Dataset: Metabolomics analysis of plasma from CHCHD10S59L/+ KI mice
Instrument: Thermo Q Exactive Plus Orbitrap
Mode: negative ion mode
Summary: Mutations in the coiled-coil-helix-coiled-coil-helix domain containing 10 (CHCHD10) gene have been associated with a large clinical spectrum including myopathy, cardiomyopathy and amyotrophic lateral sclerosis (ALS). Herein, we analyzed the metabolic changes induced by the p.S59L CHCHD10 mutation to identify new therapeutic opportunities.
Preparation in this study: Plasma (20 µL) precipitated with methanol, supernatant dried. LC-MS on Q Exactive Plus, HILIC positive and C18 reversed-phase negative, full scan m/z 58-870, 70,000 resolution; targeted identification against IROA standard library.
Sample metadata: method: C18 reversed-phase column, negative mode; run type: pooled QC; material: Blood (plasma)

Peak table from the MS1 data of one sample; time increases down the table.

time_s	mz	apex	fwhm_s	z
41	102.956	2.7e5	4	-
41	328.904	2.2e5	2	-
41	507.877	2.2e5	2	-
41	608.812	1.9e5	2	-
41	594.836	1.8e5	1	-
41	501.863	1.8e5	2	-
41	238.932	1.8e5	3	-
41	246.936	1.7e5	4	-
41	579.807	1.6e5	1	-
41	650.867	1.0e6	3	-
41	371.901	8.6e5	3	-
41	498.917	7.5e5	2	1
41	566.904	5.9e5	2	1
41	439.889	4.0e5	2	-
41	634.891	3.2e5	2	-
41	297.901	2.7e5	2	-
41	744.787	2.5e5	2	-
41	676.800	2.2e5	2	-
41	812.771	2.0e5	4	-
41	848.810	1.6e5	2	-
41	523.851	1.6e5	2	-
41	382.911	1.6e5	3	-
41	734.830	1.0e6	3	1
41	750.804	8.6e5	4	1
41	818.792	6.5e5	3	1
41	802.817	6.3e5	3	1
41	718.856	6.1e5	2	1
41	455.863	2.8e5	3	-
41	864.786	2.2e5	2	-
41	517.837	2.1e5	2	-
41	381.862	2.0e5	4	-
41	584.876	1.9e5	3	-
41	342.873	1.7e5	2	-
41	682.817	9.4e5	4	1
41	786.842	3.1e5	2	1
41	711.833	1.9e5	3	-
41	449.850	1.9e5	2	-
41	412.865	1.9e5	4	-
42	548.840	2.2e5	4	-
42	651.869	2.0e5	2	-
42	480.853	2.0e5	3	-
42	516.888	1.8e5	3	-
42	614.829	1.0e6	4	1
42	656.886	8.8e5	6	1
42	478.854	7.0e5	4	-
42	724.874	4.0e5	4	-
42	387.876	2.8e5	5	-
42	753.812	2.7e5	4	1
42	779.819	2.3e5	3	-
42	737.837	2.3e5	3	-
42	668.842	1.9e5	3	-
42	829.787	1.8e5	4	1
42	677.837	1.6e5	2	-
42	546.842	1.0e6	4	-
42	326.905	8.2e5	4	-
42	410.867	5.2e5	4	-
42	766.778	4.6e5	3	1
42	258.918	4.6e5	4	-
42	630.803	4.3e5	4	-
42	834.765	3.9e5	4	-
42	795.794	3.1e5	4	-
42	863.781	2.6e5	3	-
42	745.825	2.5e5	2	1
42	850.738	2.4e5	3	-
42	847.806	2.4e5	2	-
42	727.808	2.0e5	5	-
42	762.799	1.8e5	4	-
42	494.826	1.7e5	3	-
42	821.800	2.9e5	3	1
42	782.752	2.6e5	4	-
42	813.812	2.4e5	3	-
42	855.794	2.1e5	3	1
42	761.799	2.0e5	4	-
43	808.835	6.4e5	6	-
43	562.815	3.8e5	4	-
43	684.815	2.5e5	4	-
43	719.819	2.5e5	3	-
43	792.861	2.1e5	4	-
43	698.791	5.4e5	4	-
43	787.807	2.8e5	3	1
43	769.786	2.6e5	3	-
43	312.926	2.4e5	5	-
43	845.761	2.0e5	3	-
43	783.829	1.9e5	6	-
43	522.915	1.7e5	6	-
43	714.764	2.1e5	3	-
43	703.845	1.8e5	2	-
43	736.793	1.6e5	2	-
44	114.989	9.1e5	3	-
44	722.827	6.1e5	5	-
44	803.781	2.3e5	4	1
44	674.860	3.3e5	6	-
44	670.814	2.4e5	4	-
44	837.774	2.1e5	3	-
44	68.994	1.9e5	2	-
44	811.768	1.8e5	3	-
44	775.798	1.8e5	4	-
44	715.343	1.6e5	3	-
44	799.304	2.8e5	4	-
44	808.793	1.9e5	5	-
45	537.888	1.1e6	6	-
45	385.939	8.8e5	6	-
45	858.756	7.7e5	4	-
45	790.814	5.4e5	5	-
45	741.851	2.9e5	5	1
45	797.756	2.9e5	3	-
45	766.310	2.4e5	4	-
45	833.298	2.4e5	3	-
45	841.285	2.3e5	5	-
45	538.884	8.1e5	6	-
45	866.789	4.9e5	5	-
45	182.977	3.5e5	5	-
45	823.265	2.4e5	5	-
45	806.789	1.0e6	4	1
45	712.795	4.6e5	3	-
45	386.940	4.2e5	6	-
45	697.821	3.6e5	2	-
45	815.278	3.3e5	3	1
45	816.822	2.9e5	6	-
45	739.303	2.8e5	2	1
45	471.900	2.2e5	2	-
45	724.780	1.6e5	3	-
45	782.284	1.6e5	3	-
45	864.744	5.5e5	3	1
45	807.290	3.4e5	4	2
45	84.989	3.0e5	5	-
45	654.839	2.7e5	2	-
45	754.729	2.5e5	4	-
45	859.304	1.7e5	3	2
45	723.329	1.7e5	3	-
45	300.974	1.6e5	4	-
46	798.802	1.0e6	5	1
46	730.815	8.7e5	4	1
46	848.770	7.8e5	4	1
46	600.781	7.4e5	4	-
46	746.789	6.9e5	4	1
46	822.763	6.5e5	4	-
46	380.844	3.9e5	3	-
46	532.793	3.6e5	4	-
46	602.779	3.2e5	3	-
46	773.297	2.8e5	4	1
46	838.736	2.7e5	3	-
46	867.789	2.6e5	2	-
46	656.792	2.0e5	3	-
46	792.768	1.7e5	4	-
46	847.724	1.6e5	2	-
46	534.792	1.6e5	2	-
46	738.802	9.7e5	4	1
46	814.776	9.4e5	4	-
46	764.809	9.3e5	4	1
46	823.763	6.2e5	2	1
46	820.718	6.2e5	3	1
46	748.834	6.0e5	1	-
46	752.730	4.9e5	3	-
46	670.767	4.8e5	4	-
46	858.803	4.2e5	3	1
46	714.841	4.1e5	5	-
46	762.764	4.1e5	2	1
46	765.310	4.1e5	2	2
46	796.757	4.0e5	2	-
46	782.828	3.9e5	2	-
46	678.801	3.4e5	3	-
46	713.794	3.2e5	2	-
46	222.049	3.0e5	3	-
46	826.810	2.8e5	6	-
46	791.815	2.8e5	4	-
46	781.285	2.7e5	2	-
46	731.317	2.4e5	5	-
46	680.847	2.4e5	5	-
46	232.987	2.0e5	4	-
46	859.759	2.0e5	3	-
46	298.881	2.0e5	2	-
46	640.819	1.9e5	2	-
46	572.831	1.9e5	3	-
46	836.691	1.9e5	3	-
46	780.783	9.4e5	4	1
46	448.832	8.3e5	4	-
46	296.883	8.1e5	3	-
46	754.776	6.5e5	3	1
46	832.797	6.3e5	5	1
46	831.750	5.1e5	3	-
46	830.751	4.9e5	3	-
46	849.272	3.2e5	3	1
46	450.830	3.1e5	3	-
46	684.742	2.6e5	3	-
46	839.737	2.6e5	2	-
46	723.828	2.6e5	3	-
46	697.323	1.8e5	2	-
46	815.776	8.1e5	4	1
46	758.821	7.1e5	5	-
46	318.953	7.0e5	6	-
46	696.821	5.6e5	4	-
46	673.863	3.4e5	6	-
46	662.828	3.1e5	3	1
46	747.290	2.4e5	4	-
46	857.259	2.3e5	4	-
46	723.785	1.7e5	3	-
46	97.011	1.7e5	4	-
46	419.885	1.7e5	4	-
46	867.291	1.6e5	5	-
47	173.104	4.8e5	2	-
47	611.897	1.9e5	2	-
47	241.092	4.0e5	2	-
47	323.972	3.2e5	2	-
47	391.960	2.9e5	2	-
47	459.948	2.7e5	2	-
47	752.858	2.0e5	2	-
47	595.922	1.7e5	1	-
47	615.894	4.5e5	2	-
47	307.998	4.4e5	2	-
47	668.897	3.9e5	2	-
47	647.842	3.7e5	2	-
47	736.885	3.6e5	2	-
47	359.990	3.3e5	1	-
47	375.986	3.1e5	2	-
47	240.010	3.1e5	2	-
47	767.844	3.1e5	2	-
47	788.899	2.9e5	2	-
47	292.003	2.8e5	2	-
47	443.952	2.6e5	1	-
47	132.922	2.5e5	1	-
47	527.935	2.1e5	1	-
47	579.927	2.0e5	2	-
47	663.889	1.9e5	1	-
47	543.909	1.8e5	2	-
47	647.915	1.8e5	2	-
47	851.805	1.7e5	2	-
47	595.900	1.6e5	1	-
48	500.974	1.0e6	2	1
48	395.957	9.6e5	2	-
48	568.961	8.4e5	2	-
48	479.919	8.4e5	2	1
48	584.935	8.1e5	2	-
48	516.947	7.0e5	2	1
48	448.960	7.0e5	2	-
48	156.027	6.6e5	1	-
48	652.923	6.4e5	2	-
48	485.000	5.9e5	2	-
48	297.011	5.9e5	2	-
48	631.868	5.7e5	2	-
48	636.949	5.0e5	2	-
48	720.911	4.8e5	2	-
48	199.033	4.7e5	3	-
48	699.856	4.4e5	2	-
48	600.909	4.2e5	2	-
48	683.882	3.7e5	2	-
48	715.830	3.5e5	2	-
48	704.936	3.3e5	2	-
48	804.872	2.6e5	2	-
48	511.867	2.1e5	2	-
48	532.921	2.1e5	3	-
48	609.938	1.9e5	2	-
48	599.920	1.7e5	2	-
48	663.817	1.6e5	1	-
48	167.043	1.6e5	3	-
48	229.023	8.7e5	3	-
48	563.881	6.6e5	3	-
48	495.893	6.4e5	3	-
48	405.975	4.5e5	2	-
48	380.973	4.0e5	2	-
48	87.007	3.8e5	1	-
48	202.012	3.5e5	3	-
48	531.933	3.2e5	2	-
48	783.818	2.6e5	2	-
48	557.924	2.6e5	2	-
48	239.065	2.2e5	2	-
48	313.114	2.1e5	3	-
48	428.034	1.9e5	2	-
48	444.008	1.8e5	3	-
48	547.907	6.2e5	3	-
48	463.945	4.5e5	2	-
48	337.988	4.1e5	2	-
48	359.918	3.9e5	3	-
48	390.001	3.8e5	2	-
48	579.855	3.5e5	2	-
48	421.949	2.4e5	2	-
48	265.048	2.0e5	3	-
48	286.103	1.7e5	2	-
48	511.995	1.7e5	2	-
48	464.934	1.6e5	2	-
48	489.937	1.6e5	3	-
48	259.982	1.0e6	3	-
48	427.905	6.1e5	3	-
48	322.014	6.0e5	2	-
48	254.026	5.3e5	2	-
48	304.003	2.7e5	3	-
48	473.962	2.6e5	2	1
48	360.046	1.9e5	2	-
49	242.075	1.1e6	2	-
49	236.015	6.5e5	3	-
49	292.059	4.2e5	3	-
49	271.004	4.1e5	3	-
49	310.064	4.0e5	3	-
49	275.956	3.6e5	3	-
49	541.950	2.0e5	2	-
49	387.965	1.9e5	2	-
49	361.037	1.8e5	3	-
49	207.968	7.5e5	4	-
49	309.024	6.1e5	3	-
49	79.956	2.9e5	2	-
49	214.033	2.6e5	4	-
49	506.064	2.0e5	3	-
49	394.025	1.9e5	2	-
49	168.027	5.7e5	3	-
49	319.977	2.9e5	2	-
49	378.051	2.3e5	3	-
49	326.038	1.7e5	2	-
49	334.025	6.4e5	2	-
49	349.999	5.9e5	2	-
49	417.987	5.4e5	2	-
49	438.076	5.2e5	2	-
49	402.012	3.2e5	2	-
49	485.974	3.1e5	2	-
49	569.935	2.9e5	2	-
49	293.037	2.6e5	2	-
49	441.936	2.6e5	2	-
49	444.985	2.5e5	1	-
49	501.948	2.5e5	2	-
49	429.010	2.4e5	2	-
49	553.962	2.3e5	1	-
49	157.011	2.2e5	10	-
49	282.011	2.2e5	2	-
49	365.973	2.1e5	2	-
49	502.001	2.0e5	1	-
49	139.983	2.0e5	1	-
49	496.997	1.9e5	2	-
49	345.046	1.9e5	2	-
50	370.089	9.7e5	3	1
50	522.038	2.9e5	2	-
50	361.024	2.3e5	2	-
50	125.035	2.2e5	4	-
50	112.050	2.1e5	2	-
50	470.000	1.7e5	1	-
50	574.052	1.6e5	2	-
50	232.026	7.5e5	2	-
50	266.037	7.4e5	2	-
50	214.023	6.3e5	2	-
50	277.059	4.8e5	2	-
50	73.028	4.1e5	3	-
50	357.975	3.9e5	2	-
50	184.915	3.5e5	4	-
50	454.051	3.3e5	2	-
50	480.019	3.3e5	3	-
50	112.015	2.9e5	3	-
50	433.960	2.9e5	2	-
50	389.923	2.5e5	3	-
50	387.166	2.5e5	2	-
50	386.063	2.2e5	3	-
50	318.081	1.9e5	2	-
50	168.042	1.9e5	2	-
50	258.050	1.8e5	3	-
50	368.996	1.6e5	3	-
50	402.165	1.6e5	1	-
50	284.099	1.1e6	3	1
50	305.961	8.2e5	3	-
50	58.005	6.4e5	3	-
50	83.013	5.8e5	3	-
50	373.949	5.4e5	3	-
50	241.023	4.2e5	2	-
50	115.039	4.0e5	3	-
50	182.056	3.6e5	3	-
50	457.911	2.6e5	2	-
50	171.946	2.5e5	4	-
50	323.038	2.4e5	2	-
50	376.999	2.4e5	2	-
50	239.077	2.3e5	3	-
50	268.104	2.3e5	2	-
50	141.018	1.9e5	3	-
50	131.045	7.1e5	5	-
50	79.956	5.7e5	3	-
50	293.012	4.9e5	2	-
50	263.039	3.5e5	3	-
50	316.983	3.3e5	2	-
50	102.055	3.2e5	5	-
50	97.028	2.7e5	3	-
50	376.974	2.5e5	2	-
50	322.064	2.4e5	2	-
50	391.026	2.2e5	2	-
50	441.980	1.9e5	2	-
50	351.142	1.9e5	3	-
50	375.103	1.8e5	2	-
50	81.033	1.7e5	2	-
50	349.095	1.7e5	2	-
51	78.958	1.0e6	1	-
51	289.987	9.2e5	3	-
51	207.051	9.1e5	4	-
51	99.007	8.9e5	4	-
51	177.040	7.7e5	5	-
51	267.084	7.0e5	2	-
51	381.111	4.0e5	2	-
51	402.063	3.1e5	2	-
51	308.986	2.9e5	2	-
51	99.044	2.7e5	3	-
51	414.975	2.6e5	2	-
51	151.060	2.4e5	2	-
51	288.076	2.1e5	2	-
51	301.056	1.9e5	2	-
51	261.023	9.9e5	2	-
51	277.973	7.0e5	4	-
51	285.082	5.4e5	3	-
